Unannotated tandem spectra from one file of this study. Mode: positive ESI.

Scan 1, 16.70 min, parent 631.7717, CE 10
200.035, 3
240.210, 2
269.870, 4
485.754, 3
492.985, 3
592.318, 3
623.625, 2
625.345, 3
625.630, 4
629.487, 3
631.771, 100

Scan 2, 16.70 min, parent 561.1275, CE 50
56.049, 6
70.065, 76
83.060, 5
84.044, 66
84.080, 53
86.096, 100
87.099, 5
101.071, 17
102.055, 51
110.071, 55
112.087, 6
115.086, 7
129.066, 8
129.102, 43
131.117, 10
155.081, 13
157.097, 8
167.081, 5
173.092, 27
175.119, 6
183.149, 13
185.092, 5
187.071, 5
195.076, 5
197.128, 9
201.087, 7
212.103, 6
215.139, 9
225.123, 5
239.114, 5
240.098, 4
240.134, 9
241.082, 5
242.150, 4
246.156, 9
267.109, 7

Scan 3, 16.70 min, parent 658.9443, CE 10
658.944, 58
659.144, 100
659.345, 93

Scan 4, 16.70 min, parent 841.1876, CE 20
201.086, 1
246.155, 4
324.665, 3
389.187, 2
841.188, 100

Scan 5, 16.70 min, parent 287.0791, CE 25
155.034, 100
156.037, 4
222.899, 4
287.079, 27

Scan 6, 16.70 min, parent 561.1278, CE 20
84.044, 3
86.096, 15
102.054, 15
129.102, 4
155.081, 20
173.092, 100
174.095, 7
201.087, 86
202.090, 7
242.150, 6
314.171, 3
324.666, 11
325.167, 3
391.861, 7
392.195, 4
527.948, 3
558.126, 3
558.293, 7
558.460, 7
558.627, 6
561.128, 28

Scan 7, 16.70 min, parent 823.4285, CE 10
823.429, 58
823.679, 100

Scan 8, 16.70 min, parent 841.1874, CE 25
86.096, 9
101.070, 2
110.070, 3
129.101, 2
173.091, 11
201.086, 22
202.090, 2
242.149, 6
246.155, 30
247.158, 2
314.170, 5
324.665, 23
325.167, 6
331.197, 2
389.186, 11
389.688, 4
612.838, 2
681.367, 4
681.869, 2
687.345, 4
687.847, 2
713.359, 4
713.694, 2
745.890, 3
751.392, 4
791.168, 2
791.419, 3
791.668, 2
823.428, 2
823.678, 4
823.930, 2
836.934, 4
837.183, 7
837.432, 4
837.683, 2
841.188, 100

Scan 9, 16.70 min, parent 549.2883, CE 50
56.049, 7
70.065, 87
71.068, 4
83.060, 5
84.044, 90
84.080, 58
85.047, 4
86.096, 100
87.099, 5
101.071, 22
102.055, 19
110.071, 52
112.087, 6
115.086, 7
129.066, 12
129.102, 41
141.066, 7
157.097, 9
159.076, 4
167.081, 6
175.119, 6
183.149, 13
185.092, 5
187.071, 5
195.076, 4
197.128, 27
207.149, 4
212.103, 5
215.139, 13
225.123, 5
239.114, 4
240.134, 7
241.082, 6
246.156, 8
267.109, 7
268.140, 4

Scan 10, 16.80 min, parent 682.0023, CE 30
70.064, 50
72.079, 8
84.043, 7
86.059, 10
86.095, 66
101.070, 9
110.070, 38
127.085, 4
129.101, 4
143.117, 7
155.080, 4
171.075, 22
196.143, 10
197.127, 20
214.154, 36
224.138, 7
225.122, 14
242.149, 36
263.138, 100
264.142, 13
268.128, 5
281.160, 12
282.144, 6
299.170, 37
300.173, 5
310.138, 9
366.249, 12
367.233, 6
382.186, 5
384.260, 7
394.244, 15
400.198, 6
409.207, 4
412.255, 6
434.203, 10
480.208, 10

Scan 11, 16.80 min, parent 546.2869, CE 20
70.065, 4
84.045, 21
86.096, 20
101.071, 26
102.055, 4
129.066, 7
129.102, 5
141.066, 4
197.129, 100
198.132, 11
225.123, 27
241.082, 6
242.150, 6
258.108, 8
324.666, 23
325.167, 7
353.182, 41
354.186, 7
391.861, 20
392.195, 13
482.220, 16
482.721, 6
506.098, 5
506.265, 5
506.432, 4
509.101, 8
509.267, 6
540.781, 4
543.285, 7
543.450, 33
543.616, 50
543.784, 38
543.950, 23
544.117, 8
544.283, 5
546.286, 68

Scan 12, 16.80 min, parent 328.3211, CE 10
72.081, 1
89.060, 1
133.086, 1
134.089, 1
177.112, 1
283.175, 6
283.263, 1
284.178, 1
287.092, 2
292.198, 1
305.102, 1
311.169, 1
328.321, 100

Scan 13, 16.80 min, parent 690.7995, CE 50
55.054, 6
60.044, 6
70.065, 8
72.081, 100
84.044, 22
86.096, 30
87.055, 12
88.039, 8
102.055, 29
115.050, 17
118.086, 46
120.080, 62
127.050, 12
129.102, 51
141.066, 20
145.060, 9
157.097, 5
157.133, 5
159.076, 14
169.061, 20
172.071, 6
173.092, 9
175.107, 29
181.060, 5
185.055, 5
187.071, 28
198.087, 10
201.087, 9
226.082, 4
233.165, 7
235.107, 6
238.082, 9
242.077, 6
244.092, 7
256.092, 6
284.087, 6

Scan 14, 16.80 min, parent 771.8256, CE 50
70.065, 19
72.081, 83
84.045, 28
84.081, 15
86.097, 100
87.055, 13
88.039, 9
102.055, 31
110.071, 16
115.050, 19
118.086, 45
120.081, 96
121.084, 8
122.060, 14
127.050, 10
129.102, 57
136.076, 12
141.066, 8
152.071, 24
169.061, 28
172.072, 10
173.092, 13
175.108, 32
187.071, 17
198.087, 12
201.087, 12
237.087, 26
238.082, 8
249.087, 9
265.082, 27
267.098, 22
277.082, 29
295.092, 16
352.114, 10
364.114, 9
421.135, 12

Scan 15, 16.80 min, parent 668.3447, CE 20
129.100, 2
187.105, 1
352.160, 1
614.820, 5
615.071, 6
615.321, 5
615.572, 2
615.824, 1
639.587, 1
639.838, 2
640.090, 1
640.340, 1
642.082, 1
642.335, 1
663.842, 2
664.092, 4
664.342, 3
664.591, 2
668.344, 100

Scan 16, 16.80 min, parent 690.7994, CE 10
72.079, 7
118.085, 18
175.107, 32
232.128, 13
274.102, 6
289.150, 100
290.153, 9
418.192, 66
419.195, 10
460.166, 20
489.230, 82
490.232, 14
517.188, 3
602.313, 24
603.317, 6
632.214, 14
681.792, 11
682.294, 8
690.798, 53

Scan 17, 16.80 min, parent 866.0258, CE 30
70.062, 5
72.078, 8
84.078, 22
86.093, 12
101.068, 3
110.068, 31
120.078, 25
126.052, 6
129.099, 100
130.102, 6
136.073, 12
138.052, 6
141.099, 3
144.062, 6
168.063, 3
169.094, 5
186.073, 17
186.121, 37
204.084, 13
214.116, 6
225.096, 8
226.152, 16
276.168, 7
299.137, 4
327.132, 5
333.165, 11
351.175, 14
366.138, 3
438.208, 4
765.584, 3
808.007, 4
808.208, 6
808.406, 4

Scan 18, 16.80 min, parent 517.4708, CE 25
60.044, 4
70.065, 12
74.060, 22
84.044, 18
84.081, 22
86.096, 70
88.039, 9
90.055, 4
101.071, 16
104.107, 4
110.071, 12
120.081, 82
121.084, 7
125.071, 4
129.102, 100
130.105, 6
136.075, 33
187.108, 18
199.107, 4
201.087, 4
221.128, 7
226.155, 15
227.102, 11
267.149, 7
271.152, 10
276.171, 10
278.129, 4
299.139, 5
316.150, 48
317.153, 6
352.161, 12
370.245, 7
455.771, 11
456.273, 5
510.795, 4
511.289, 7

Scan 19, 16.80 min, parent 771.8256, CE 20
72.081, 23
86.096, 14
102.055, 6
118.086, 21
129.102, 8
172.072, 12
175.108, 59
198.087, 4
201.087, 16
232.129, 29
243.145, 9
244.093, 8
258.108, 10
271.140, 20
277.082, 5
283.103, 8
289.151, 100
290.154, 10
301.114, 12
315.130, 11
354.177, 6
372.151, 11
382.172, 3
400.182, 16
418.193, 62
419.196, 8
471.220, 7
489.230, 59
490.232, 10
602.315, 11
722.226, 4
740.236, 6

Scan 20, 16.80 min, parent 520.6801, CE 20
70.065, 48
72.081, 19
84.044, 18
86.096, 75
101.071, 17
110.071, 6
120.081, 32
130.065, 20
159.092, 29
199.180, 100
200.139, 9
200.184, 12
219.149, 11
227.175, 43
228.134, 8
228.178, 6
232.140, 14
247.144, 5
256.144, 5
263.139, 4
264.268, 34
284.139, 11
315.145, 5
315.174, 5
349.190, 20
349.691, 7
351.858, 10
369.199, 21
422.725, 37
423.227, 16
452.238, 10
472.259, 33
472.760, 16
473.262, 5
502.498, 15
503.501, 4

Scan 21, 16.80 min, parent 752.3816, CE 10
173.129, 5
189.124, 1
201.124, 16
202.127, 1
227.139, 1
272.161, 23
273.164, 3
661.997, 10
662.331, 11
662.666, 6
663.000, 2
685.676, 7
686.010, 7
686.345, 4
686.678, 1
746.713, 1
752.381, 100

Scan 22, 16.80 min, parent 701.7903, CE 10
311.133, 1
460.168, 1
511.211, 1
701.789, 100

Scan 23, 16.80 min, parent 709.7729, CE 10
641.236, 1
709.772, 100

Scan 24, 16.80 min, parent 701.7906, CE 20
60.044, 12
72.081, 30
86.096, 10
118.086, 33
129.102, 9
141.066, 12
145.061, 12
159.077, 28
175.108, 72
187.071, 100
232.129, 26
254.111, 13
271.140, 10
274.103, 68
289.151, 46
311.133, 82
312.136, 8
313.114, 27
331.125, 19
418.193, 22
432.172, 9
440.175, 56
441.178, 8
442.156, 24
460.167, 56
461.170, 10
489.230, 19
511.212, 63
512.214, 9
608.758, 22
609.260, 11
624.297, 18
632.217, 9
692.785, 15
693.286, 11
701.789, 66

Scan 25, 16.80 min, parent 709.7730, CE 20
187.071, 1
460.167, 1
565.700, 1
616.740, 9
617.242, 5
617.743, 1
641.235, 1
660.238, 3
660.740, 2
700.767, 2
701.268, 1
709.772, 100

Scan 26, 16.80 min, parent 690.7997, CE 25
72.081, 66
86.097, 8
102.055, 12
115.050, 8
118.086, 65
120.081, 5
129.102, 26
157.097, 7
172.072, 19
175.108, 100
176.111, 6
187.071, 17
201.087, 10
232.129, 24
243.145, 11
244.093, 7
258.109, 8
271.140, 19
274.103, 12
283.104, 10
289.151, 51
301.114, 7
315.130, 7
354.177, 10
372.151, 8
382.173, 6
400.183, 10
418.193, 26
442.157, 5
446.151, 6
460.166, 8
471.220, 7
489.230, 38
490.233, 7
602.314, 10
632.214, 6

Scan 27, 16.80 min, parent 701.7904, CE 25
60.045, 18
72.081, 39
86.097, 14
102.055, 16
118.086, 39
120.081, 6
129.102, 15
141.066, 24
145.061, 18
159.076, 37
172.072, 7
175.108, 60
187.071, 100
203.066, 7
232.129, 16
246.108, 5
254.112, 8
256.093, 10
258.108, 6
271.140, 8
274.103, 48
285.119, 6
289.150, 22
311.133, 52
313.114, 22
331.124, 11
418.194, 8
432.172, 5
440.175, 31
442.156, 12
446.152, 6
460.168, 17
489.231, 8
511.212, 39
512.215, 8
624.296, 13

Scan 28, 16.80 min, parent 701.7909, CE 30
60.044, 24
72.081, 52
84.044, 6
86.096, 18
102.055, 26
115.050, 6
115.087, 7
117.066, 5
118.086, 48
120.081, 12
129.102, 26
141.066, 43
145.061, 21
159.076, 48
172.072, 7
175.108, 62
187.071, 100
201.087, 8
203.066, 7
232.129, 11
242.077, 8
244.093, 7
254.111, 6
256.093, 13
271.140, 8
274.103, 31
285.120, 7
289.151, 12
311.133, 42
313.114, 16
331.125, 8
440.175, 24
442.156, 6
511.212, 32
512.215, 5
624.295, 11

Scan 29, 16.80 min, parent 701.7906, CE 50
60.044, 40
70.065, 16
72.081, 100
84.044, 35
86.096, 26
87.055, 10
88.039, 22
96.044, 8
102.055, 56
115.050, 17
115.087, 15
117.066, 13
118.086, 50
120.081, 35
127.050, 13
129.102, 50
130.050, 14
141.066, 99
145.061, 20
159.076, 55
169.061, 13
175.108, 24
185.055, 20
187.071, 55
212.064, 46
242.077, 10
256.093, 10
311.132, 23
341.107, 13
396.149, 13
412.144, 19
455.226, 24
468.134, 11
525.227, 11
672.296, 36
673.299, 9

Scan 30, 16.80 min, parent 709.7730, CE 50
55.054, 8
60.044, 48
70.029, 7
70.065, 15
72.081, 100
84.044, 31
86.096, 47
88.039, 21
96.044, 10
99.055, 7
102.055, 53
114.055, 7
115.050, 13
115.086, 20
117.066, 13
118.086, 28
120.081, 46
127.050, 8
129.102, 27
130.050, 13
141.066, 96
145.061, 14
159.076, 50
169.061, 10
175.071, 9
175.108, 14
185.056, 17
187.071, 50
242.045, 9
242.077, 7
295.071, 9
338.077, 8
339.061, 8
392.124, 14
438.129, 13
492.139, 7

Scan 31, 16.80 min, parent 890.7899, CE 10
868.144, 1
890.789, 100

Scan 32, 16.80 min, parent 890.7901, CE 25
84.077, 8
110.067, 38
129.098, 22
136.072, 9
187.104, 11
225.095, 8
226.152, 23
227.099, 19
237.131, 5
298.137, 11
334.148, 14
352.159, 77
353.162, 13
403.180, 78
404.183, 13
439.191, 26
563.316, 6
628.329, 30
629.332, 9
635.297, 8
635.799, 6
819.424, 21
819.759, 28
820.093, 21
820.428, 10
832.433, 6
852.445, 6
852.781, 8
855.775, 7
856.110, 8
856.445, 6
884.787, 8
885.120, 15
885.453, 15
885.788, 8
890.790, 100

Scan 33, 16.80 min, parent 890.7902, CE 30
70.061, 21
84.077, 33
86.092, 11
110.067, 100
120.077, 13
129.098, 86
136.072, 27
138.062, 6
187.104, 20
199.104, 13
225.095, 22
226.152, 62
227.099, 52
227.155, 6
237.131, 9
265.126, 7
276.167, 10
298.137, 28
299.137, 11
327.131, 9
334.148, 25
339.236, 6
352.159, 85
353.162, 13
385.169, 8
403.180, 97
404.183, 16
439.191, 21
523.286, 7
628.328, 36
629.331, 10
635.297, 8
819.426, 8
819.760, 9
820.093, 6
890.789, 7

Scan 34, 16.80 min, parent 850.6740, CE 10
850.674, 57
850.924, 100

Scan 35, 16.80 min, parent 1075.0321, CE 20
80.943, 8
134.999, 5
263.135, 17
400.195, 13
1075.033, 100

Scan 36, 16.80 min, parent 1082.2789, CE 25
110.070, 16
129.101, 4
186.075, 9
186.122, 21
204.085, 8
214.117, 7
225.097, 4
274.091, 5
333.166, 15
351.176, 32
352.180, 6
366.139, 5
438.209, 14
634.805, 3
956.479, 10
956.727, 10
956.978, 5
1005.251, 6
1005.501, 8
1005.752, 13
1005.999, 8
1006.254, 6
1009.507, 29
1009.758, 73
1010.007, 100
1010.258, 81
1010.508, 52
1010.757, 24

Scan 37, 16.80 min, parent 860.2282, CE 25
70.062, 28
72.078, 10
110.068, 21
135.000, 3
263.137, 100
264.140, 15
352.159, 4
400.196, 3
421.699, 11
422.201, 5
527.739, 30
528.240, 17
528.742, 6
577.273, 63
577.775, 40
578.276, 14
578.777, 3
787.149, 5
857.026, 5
857.425, 4
860.229, 39

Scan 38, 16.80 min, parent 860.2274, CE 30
70.062, 61
72.078, 18
110.068, 70
111.072, 3
187.105, 7
213.084, 4
263.137, 100
264.140, 15
273.132, 3
310.137, 3
334.149, 4
350.144, 3
352.159, 10
400.196, 4
421.699, 9
422.201, 5
443.202, 3
480.207, 4
492.219, 4
527.739, 19
528.240, 10
577.273, 17
577.775, 10
578.277, 4
787.149, 4

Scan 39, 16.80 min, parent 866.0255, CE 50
60.041, 5
70.062, 29
72.078, 10
83.057, 4
84.041, 13
84.078, 68
85.081, 3
86.093, 15
96.041, 5
98.057, 4
101.068, 4
110.068, 49
120.078, 33
126.052, 17
127.084, 5
129.099, 100
130.103, 6
136.073, 29
138.052, 17
141.099, 5
144.063, 16
168.063, 4
169.094, 3
186.073, 8
186.084, 3
186.121, 9
199.105, 4
204.084, 3
219.121, 4
225.096, 7
226.152, 7
227.100, 6
299.137, 6
333.165, 5
351.176, 3

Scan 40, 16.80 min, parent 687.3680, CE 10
624.288, 2
687.368, 100

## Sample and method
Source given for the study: Homo sapiens
Data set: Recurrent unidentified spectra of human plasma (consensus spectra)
